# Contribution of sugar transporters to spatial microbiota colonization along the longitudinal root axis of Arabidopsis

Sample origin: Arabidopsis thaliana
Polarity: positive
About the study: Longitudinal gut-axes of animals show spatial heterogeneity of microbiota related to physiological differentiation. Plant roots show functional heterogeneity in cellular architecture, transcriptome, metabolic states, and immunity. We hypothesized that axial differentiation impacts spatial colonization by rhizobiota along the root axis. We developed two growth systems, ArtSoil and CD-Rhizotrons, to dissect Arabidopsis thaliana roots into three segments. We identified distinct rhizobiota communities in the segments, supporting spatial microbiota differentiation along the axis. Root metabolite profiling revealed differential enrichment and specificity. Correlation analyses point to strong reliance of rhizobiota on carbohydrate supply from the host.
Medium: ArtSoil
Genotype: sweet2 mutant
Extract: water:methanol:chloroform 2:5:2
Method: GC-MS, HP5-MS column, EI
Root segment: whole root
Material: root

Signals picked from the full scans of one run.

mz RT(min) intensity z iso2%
163.0 5.12 3.3e4 1 13
176.1 5.13 6.1e4 1 14
146.1 5.13 4.2e4 - -
64.0 5.14 4.3e4 - -
171.1 5.14 1.6e6 1 8
78.1 5.14 1.0e5 - -
186.1 5.14 1.0e5 1 9
155.0 5.14 4.7e4 1 -
100.0 5.14 2.6e4 - -
151.0 5.15 5.9e5 1 8
131.0 5.15 9.7e4 1 27
110.0 5.15 8.6e4 1 3
66.0 5.15 6.4e4 - -
94.6 5.15 3.6e4 - -
162.0 5.15 3.6e4 - -
166.0 5.15 3.4e4 1 6
137.0 5.15 3.3e4 - -
147.1 5.15 3.4e5 1 9
258.0 5.15 1.4e5 1 9
204.1 5.15 1.3e5 1 8
192.1 5.15 4.5e4 1 9
135.0 5.15 4.5e4 - -
138.0 5.15 3.2e4 - -
184.0 5.33 3.2e5 1 4
77.0 5.33 2.6e5 - -
134.0 5.33 2.5e5 1 5
103.1 5.33 5.5e4 - -
143.0 5.33 4.1e4 1 6
140.0 5.33 3.0e4 1 -
214.0 5.33 1.6e5 1 5
229.1 5.33 6.7e4 1 -
73.1 5.36 3.8e5 1 -
200.0 5.36 3.4e5 1 4
108.0 5.36 4.7e4 1 -
89.0 5.36 4.2e4 - -
199.0 5.36 3.3e4 - -
88.1 5.36 2.9e4 - -
147.1 5.38 3.2e5 1 8
191.1 5.38 4.5e4 1 13
103.0 5.38 3.1e4 - -
281.0 5.40 9.7e4 1 19
221.1 5.40 1.6e5 1 12
263.1 5.40 4.0e4 1 -
113.0 5.57 3.2e4 1 8
281.0 5.63 5.4e4 1 18
102.1 5.80 5.1e4 - -
131.1 5.87 5.2e4 1 -
152.0 5.94 2.3e5 1 5
166.0 5.94 3.2e4 - -
167.1 5.94 2.9e4 1 5
207.0 5.96 5.4e5 1 12
73.1 5.96 2.0e5 1 -
295.1 5.96 1.6e5 1 18
191.0 5.96 2.8e4 1 -
207.0 6.16 4.2e5 1 12
73.1 6.16 1.9e5 - -
295.1 6.16 1.2e5 1 18
199.0 6.18 5.9e4 1 5
184.0 6.18 5.4e4 1 5
147.1 6.22 2.9e5 1 9
117.1 6.22 1.9e5 1 5
73.1 6.22 1.9e5 1 -
191.1 6.22 5.7e4 1 8
190.1 6.22 5.5e4 - -
72.1 6.50 4.5e4 - -
201.1 6.62 4.8e4 1 6
116.1 6.69 1.7e5 1 5
240.0 6.86 3.2e4 1 9
225.0 6.86 3.1e4 1 14
155.0 6.86 2.6e4 1 11
102.1 6.86 8.0e4 - -
169.1 6.88 3.8e4 1 -
154.1 6.88 3.6e4 - -
97.1 6.88 3.5e4 1 6
83.1 6.88 3.3e4 1 5
281.0 6.92 4.7e4 1 17
169.1 6.94 3.8e4 1 -
154.1 6.94 3.6e4 1 -
83.1 6.94 3.5e4 - -
97.1 6.94 3.1e4 1 -
84.1 6.99 7.0e4 1 -
265.1 6.99 5.6e4 1 6
226.1 6.99 4.0e4 1 5
183.1 6.99 3.5e4 - -
147.0 7.00 1.8e5 1 8
73.1 7.00 1.2e5 1 -
152.0 7.07 6.2e4 1 5
147.1 7.13 3.2e6 1 8
73.1 7.13 1.8e6 1 10
133.0 7.13 1.1e6 1 8
86.0 7.13 2.4e5 1 15
72.1 7.13 2.0e5 - -
131.0 7.13 2.0e5 - -
100.0 7.13 1.9e5 1 22
89.0 7.13 1.8e5 1 6
103.0 7.13 1.6e5 1 14
190.1 7.13 1.3e5 1 8
117.0 7.13 6.8e4 - -
132.0 7.13 6.6e4 - -
119.0 7.13 5.9e4 1 8
70.0 7.13 4.3e4 - -
130.0 7.13 4.1e4 - -
115.0 7.13 3.2e4 - -
118.0 7.13 2.6e4 - -
220.1 7.13 8.5e5 1 9
235.1 7.13 8.4e5 1 9
146.1 7.13 4.5e5 - -
160.0 7.13 2.8e5 1 26
205.1 7.13 1.4e5 1 10
174.0 7.13 9.4e4 1 12
163.0 7.13 5.6e4 - -
66.0 7.13 2.8e4 - -
267.0 7.15 5.0e4 1 18
355.1 7.16 5.9e4 1 25
155.0 7.16 5.5e4 1 14
86.1 7.27 1.2e5 1 -
180.1 7.46 1.1e5 1 5
165.0 7.46 3.6e4 1 5
70.1 7.51 4.7e4 1 -
86.1 7.52 9.4e4 1 -
281.0 7.52 1.7e5 1 18
147.0 7.52 1.6e5 1 9
369.1 7.52 6.5e4 1 23
241.0 7.56 2.0e5 1 10
163.0 7.56 2.9e4 1 13
102.1 7.67 6.0e4 - -
176.1 7.67 3.8e4 1 9
132.1 7.68 5.2e5 1 -
73.1 7.68 3.3e5 1 -
89.0 7.68 6.4e4 1 7
211.0 7.69 5.7e4 1 8
228.1 7.92 2.4e5 1 4
73.1 7.92 1.7e5 1 -
184.0 7.92 1.1e5 1 4
134.0 7.92 7.6e4 1 22
110.0 7.92 6.1e4 1 -
281.0 7.96 7.8e4 1 18
369.1 7.96 2.7e4 1 25
144.1 7.99 7.3e5 1 5
73.1 7.99 2.0e5 1 -
100.1 7.99 3.0e4 - -
218.1 7.99 1.6e5 1 10
281.0 8.16 1.0e5 1 20
369.1 8.16 3.5e4 1 25
147.1 8.19 2.5e5 1 8
189.1 8.19 1.4e5 1 9
171.1 8.20 1.3e5 1 17
99.0 8.20 2.7e4 - -
180.1 8.27 4.4e4 1 5
73.1 8.28 9.4e4 1 -
117.1 8.28 4.3e4 1 9
131.1 8.28 5.1e4 1 11
179.0 8.32 5.5e4 - -
135.0 8.32 2.8e4 1 7
105.0 8.32 2.7e4 - -
130.0 8.44 3.4e4 - -
132.1 8.44 8.5e4 1 -
73.1 8.44 7.9e4 1 -
116.0 8.44 7.4e4 - -
201.1 8.46 3.4e4 1 6
84.1 8.52 5.1e4 1 -
174.1 8.57 5.4e5 1 8
73.1 8.57 1.1e5 1 -
100.1 8.57 5.6e4 1 9
86.0 8.57 4.4e4 1 7
158.1 8.62 3.2e5 1 4
218.1 8.65 2.9e4 - -
299.1 8.65 8.4e6 - -
205.1 8.65 2.1e5 1 -
117.0 8.66 8.7e4 - -
103.0 8.66 7.4e4 - -
300.1 8.66 4.3e6 - -
314.1 8.66 3.3e6 1 14
301.1 8.66 2.5e6 1 5
73.1 8.66 2.1e6 1 7
283.1 8.66 1.0e6 1 15
207.0 8.66 8.4e5 1 17
133.0 8.66 6.4e5 1 -
193.0 8.66 6.0e5 1 21
147.1 8.66 5.6e5 1 11
191.0 8.66 4.8e5 1 -
211.0 8.66 4.4e5 1 9
225.0 8.66 3.8e5 1 -
135.0 8.66 2.4e5 1 30
131.0 8.66 1.7e5 - -
189.0 8.66 1.5e5 1 -
269.0 8.66 1.3e5 1 13
227.0 8.66 1.2e5 1 7
151.0 8.66 1.2e5 1 14
115.0 8.66 9.3e4 - -
181.0 8.66 9.1e4 1 23
119.0 8.66 8.4e4 - -
177.0 8.66 6.9e4 - -
179.0 8.66 6.8e4 1 -
121.0 8.66 6.0e4 1 29
165.0 8.66 5.8e4 1 -
253.0 8.66 5.3e4 1 -
267.0 8.66 5.1e4 1 -
255.0 8.66 4.3e4 1 11
105.0 8.66 4.2e4 - -
132.1 8.66 3.6e4 - -
163.0 8.66 3.2e4 1 -
167.0 8.66 3.2e4 1 11
221.1 8.66 1.1e5 1 20
180.0 8.83 2.8e4 1 5
130.0 8.86 2.7e4 - -
158.1 8.87 2.8e5 1 4
73.1 8.87 1.1e5 1 -
218.1 8.87 6.1e4 - -
117.1 8.87 3.5e4 1 8
219.1 8.87 3.1e4 - -
102.1 8.89 6.4e4 1 5
142.1 8.91 7.9e4 1 5
174.1 9.02 1.2e5 1 8
248.1 9.02 2.6e4 1 13
147.1 9.03 2.6e5 1 9
73.1 9.03 7.2e4 1 -
247.1 9.04 3.5e4 - -
341.0 9.09 1.7e5 1 23
73.1 9.09 8.7e4 1 -
429.1 9.09 8.6e4 1 28
325.0 9.09 3.4e4 1 23
215.1 9.51 4.8e4 1 9
73.1 9.51 5.7e4 1 -
145.1 9.51 3.6e5 1 -
115.1 9.51 3.5e5 1 9
97.1 9.51 3.2e5 1 3
127.1 9.51 1.9e5 - -
129.1 9.51 1.4e5 1 15
69.1 9.51 1.0e5 1 -
111.1 9.51 7.5e4 1 29
128.1 9.51 7.2e4 - -
109.1 9.51 6.4e4 - -
72.1 9.51 4.5e4 - -
71.1 9.51 4.0e4 - -
83.1 9.51 3.1e4 - -
87.1 9.51 2.8e4 1 21
101.0 9.60 2.8e4 - -
204.1 9.60 1.7e6 1 9
218.1 9.60 1.0e6 1 9
73.1 9.60 5.2e5 1 14
147.1 9.60 2.8e5 1 10
100.1 9.60 1.8e5 - -
188.1 9.60 1.6e5 - -
278.1 9.60 1.2e5 1 14
306.1 9.60 7.7e4 1 15
189.1 9.60 6.2e4 - -
116.0 9.60 5.6e4 - -
133.0 9.60 5.4e4 - -
216.1 9.60 5.3e4 - -
117.0 9.60 3.6e4 - -
114.1 9.60 3.3e4 - -
132.0 9.60 2.7e4 - -
131.0 9.60 2.6e4 - -
156.1 9.64 9.1e4 1 5
141.1 9.72 8.6e4 1 5
73.1 9.72 5.4e4 1 -
117.1 9.82 2.6e4 1 7
73.1 9.90 3.5e5 1 -
117.1 9.90 2.4e5 1 5
101.1 9.90 1.1e5 - -
129.0 9.90 5.5e4 - -
100.1 9.90 5.1e4 - -
203.1 9.90 4.1e4 - -
202.1 9.90 3.9e4 - -
131.0 9.90 3.4e4 - -
130.0 9.90 3.1e4 - -
218.1 9.90 4.8e5 - -
219.1 9.90 4.6e5 1 10
291.1 9.90 2.0e5 - -
147.1 9.90 1.6e5 1 10
292.1 9.90 1.2e5 - -
128.1 9.90 5.7e4 - -
293.1 9.90 4.5e4 1 8
320.1 9.90 3.5e4 1 14
133.0 9.90 3.0e4 - -
221.1 9.99 4.7e4 1 15
201.1 10.04 2.8e4 1 7
160.1 10.22 3.1e4 1 -
71.1 10.72 5.8e4 - -
72.1 10.72 5.2e4 - -
155.1 10.78 1.0e5 1 4
73.1 10.78 6.4e4 1 -
281.0 10.89 1.9e5 1 18
327.0 10.89 6.7e4 1 23
415.1 10.89 5.8e4 1 30
341.0 10.89 4.1e4 1 25
503.2 10.90 4.3e4 1 -
147.1 10.92 3.0e5 1 10
73.1 10.92 2.7e5 1 -
233.1 10.92 1.4e5 1 9
175.0 10.92 3.3e4 1 18
245.1 10.93 7.4e4 1 11
189.1 10.93 5.8e4 - -
190.1 10.93 4.7e4 - -
133.0 10.93 4.1e4 - -
191.1 10.93 3.8e4 1 8
335.1 10.93 3.0e4 1 14
73.1 11.03 5.5e4 1 -
117.0 11.03 3.1e4 1 8
243.1 11.03 3.8e4 1 9
115.1 11.03 2.8e4 - -
69.1 11.11 3.1e4 - -
159.1 11.11 1.3e5 1 6
73.1 11.11 8.1e4 1 -
83.1 11.11 7.1e4 1 3
155.1 11.11 7.0e4 1 5
97.1 11.11 6.6e4 1 7
75.0 11.11 5.5e4 - -
216.1 11.11 4.8e4 1 6
245.1 11.11 4.1e4 1 8
143.1 11.11 4.1e4 1 23
215.1 11.11 4.0e4 - -
117.0 11.11 2.8e4 1 10
174.1 11.15 2.6e4 1 7
176.1 11.23 9.8e4 1 9
128.1 11.23 3.9e4 - -
217.1 11.23 3.4e4 - -
218.1 11.24 1.0e5 1 9
202.1 11.24 4.3e4 1 27
232.1 11.25 5.5e5 1 9
100.1 11.25 7.6e4 1 7
188.1 11.25 4.1e4 - -
73.1 11.25 3.0e5 1 -
156.1 11.27 1.1e6 1 5
147.1 11.27 1.8e5 1 -
258.1 11.27 1.2e5 1 9
230.1 11.27 9.2e4 1 -
84.0 11.28 3.2e4 - -
174.1 11.33 4.2e5 1 8
147.1 11.33 1.5e5 1 9
304.1 11.33 1.4e5 1 14
73.1 11.33 1.0e5 1 -
86.0 11.33 2.7e4 - -
97.1 11.39 3.8e4 1 20
73.1 11.39 5.8e4 - -
173.1 11.39 5.5e4 1 7
155.1 11.39 4.1e4 - -
314.1 11.40 4.0e4 1 16
263.2 11.46 5.0e4 1 6
221.1 11.62 3.2e4 1 13
217.1 11.69 4.3e4 1 10
299.1 11.80 3.4e4 1 14
148.1 11.80 1.7e5 1 1
174.1 11.80 7.7e4 1 5
73.1 11.93 6.7e4 - -
159.1 11.93 4.1e4 1 8
306.1 11.94 2.9e4 1 14
342.1 12.04 3.6e4 1 16
239.0 12.04 2.6e4 1 11
142.1 12.13 5.7e4 1 16
246.1 12.18 5.9e5 1 10
73.1 12.18 1.6e5 1 -
128.1 12.18 1.1e5 - -
156.1 12.18 8.1e4 1 16
230.1 12.18 6.1e4 1 12
84.1 12.18 3.3e4 - -
129.0 12.18 2.9e4 - -
348.1 12.18 4.7e4 1 16
218.1 12.18 2.9e4 1 12
192.1 12.27 6.4e4 1 5
218.1 12.28 1.0e5 1 9
73.1 12.33 9.6e4 1 -
188.1 12.33 9.1e4 1 13
216.1 12.33 4.0e4 - -
355.1 12.50 1.9e5 1 25
73.1 12.50 9.9e4 1 -
221.1 12.50 6.5e4 1 13
281.0 12.50 5.5e4 1 19
401.0 12.50 4.5e4 1 28
73.1 12.67 3.0e5 - -
231.1 12.67 3.0e5 1 10
116.1 12.67 2.8e5 - -
147.1 12.67 1.7e5 1 11
132.1 12.67 1.5e5 - -
188.1 12.67 1.4e5 1 17
141.1 12.67 1.0e5 1 10
218.1 12.67 6.3e4 1 12
117.1 12.67 5.2e4 - -
131.0 12.67 5.0e4 - -
100.0 12.67 5.0e4 - -
202.1 12.67 4.9e4 - -
258.1 12.67 4.6e4 - -
74.1 12.67 4.0e4 - -
159.1 12.67 3.8e4 1 7
133.0 12.67 3.6e4 - -
213.1 12.67 2.6e4 - -
217.1 12.82 3.0e4 - -
103.1 12.82 2.7e4 1 9
173.1 12.86 6.2e4 1 7
156.1 12.86 4.0e4 - -
155.1 12.86 3.3e4 - -
268.1 12.90 5.1e4 1 11
128.1 12.90 4.3e4 - -
199.1 12.90 1.9e5 1 5
116.1 12.90 3.8e4 - -
73.1 12.91 9.8e4 - -
277.2 12.91 4.2e4 1 7
84.1 12.97 1.1e5 1 3
156.1 12.97 8.1e4 1 8
